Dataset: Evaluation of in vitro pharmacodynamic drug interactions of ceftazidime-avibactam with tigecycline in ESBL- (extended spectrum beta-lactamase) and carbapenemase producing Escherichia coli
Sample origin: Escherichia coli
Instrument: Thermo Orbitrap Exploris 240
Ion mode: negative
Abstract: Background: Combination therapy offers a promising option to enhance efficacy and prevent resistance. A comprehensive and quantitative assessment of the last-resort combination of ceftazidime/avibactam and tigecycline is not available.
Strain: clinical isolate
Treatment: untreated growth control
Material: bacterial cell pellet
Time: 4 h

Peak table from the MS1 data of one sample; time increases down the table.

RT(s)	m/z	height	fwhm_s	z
95	239.9703	1.9e5	4	-
95	279.0908	1.9e5	2	-
95	203.9397	1.9e5	3	-
95	127.0766	1.9e5	3	-
95	153.0924	1.8e5	2	-
95	259.1090	1.8e5	2	-
95	215.0927	1.8e5	3	-
95	197.1185	1.8e5	2	-
95	225.1499	1.7e5	4	-
95	171.9580	1.6e5	2	-
95	329.2336	1.5e5	2	-
95	307.1222	1.4e5	4	-
95	271.1553	1.4e5	4	-
95	311.1867	1.4e5	3	-
95	732.5194	1.3e5	2	-
95	325.1660	1.3e5	4	-
95	99.0089	1.2e5	5	-
95	285.2073	1.0e5	7	-
95	389.2916	9.7e4	5	-
95	62.0215	9.3e4	24	-
95	704.4851	9.2e4	3	-
96	221.8008	2.1e6	2	-
96	314.7292	1.8e6	2	-
96	478.2944	1.6e6	3	1
96	101.0609	1.6e6	24	-
96	464.2788	1.5e6	4	1
96	310.7335	1.3e6	2	-
96	225.7961	1.2e6	3	-
96	157.0872	9.8e5	3	-
96	303.7658	9.7e5	2	-
96	450.2633	8.6e5	4	-
96	216.8304	6.8e5	2	-
96	196.9722	6.3e5	3	-
96	452.2788	5.7e5	5	-
96	203.8691	4.8e5	2	-
96	238.8776	4.3e5	2	-
96	236.8794	4.2e5	2	-
96	227.7938	3.4e5	2	-
96	169.0985	3.1e5	2	-
96	110.0361	2.8e5	6	-
96	148.0518	2.7e5	4	-
96	123.0565	2.6e5	8	-
96	127.8975	1.8e5	4	-
96	134.0726	1.6e5	10	-
96	199.1090	1.4e5	2	-
97	241.0833	6.8e5	4	-
97	277.0598	2.8e5	2	-
97	214.1451	1.7e5	3	-
97	158.8712	1.1e5	4	-
97	132.8680	6.7e5	7	-
97	424.2477	9.8e4	4	-
97	199.0073	7.4e4	4	-
98	141.0171	9.1e5	3	-
98	87.0452	5.1e5	17	-
98	136.8919	1.3e5	24	-
99	249.1359	9.6e5	3	1
99	134.8948	4.9e5	11	-
99	137.0246	1.1e5	4	-
99	412.3188	8.4e4	5	-
99	171.8319	3.2e5	3	-
99	285.1127	7.4e4	3	-
100	166.0593	6.5e5	5	1
100	196.0713	2.0e5	4	-
100	93.0347	1.5e5	6	-
100	159.0679	1.2e5	4	-
100	247.0590	6.9e4	4	-
101	163.0403	8.0e5	5	1
101	186.1138	2.9e5	8	1
101	91.0554	1.6e5	4	-
102	145.0522	1.8e5	2	-
102	163.9085	1.2e5	2	-
102	66.0098	1.1e5	4	-
102	335.1173	7.5e4	7	-
102	173.8293	1.2e5	49	-
103	167.8369	8.7e5	26	-
103	112.0172	1.1e5	3	-
103	153.0229	8.4e4	3	-
103	169.8339	7.9e5	66	-
104	171.8320	3.2e5	63	-
104	160.9357	9.1e4	30	-
105	163.0840	1.0e5	5	-
106	180.0338	1.1e5	4	-
107	285.1458	8.8e4	6	-
107	155.0020	5.4e5	8	-
107	315.0950	3.8e5	4	1
107	136.8634	2.0e5	12	-
107	133.0508	7.9e4	7	-
107	193.0719	7.8e4	4	-
108	155.8744	2.9e5	4	-
108	145.0520	1.1e5	3	-
108	157.8725	8.5e4	4	-
108	181.0179	1.4e5	4	-
110	156.9911	3.0e5	22	-
110	271.1665	9.1e4	7	-
111	141.0171	1.2e6	11	-
111	132.8680	9.8e5	126	-
112	171.0124	3.8e5	3	1
112	166.0512	2.0e5	8	1
112	145.0522	1.7e5	2	-
112	132.0569	1.4e5	2	-
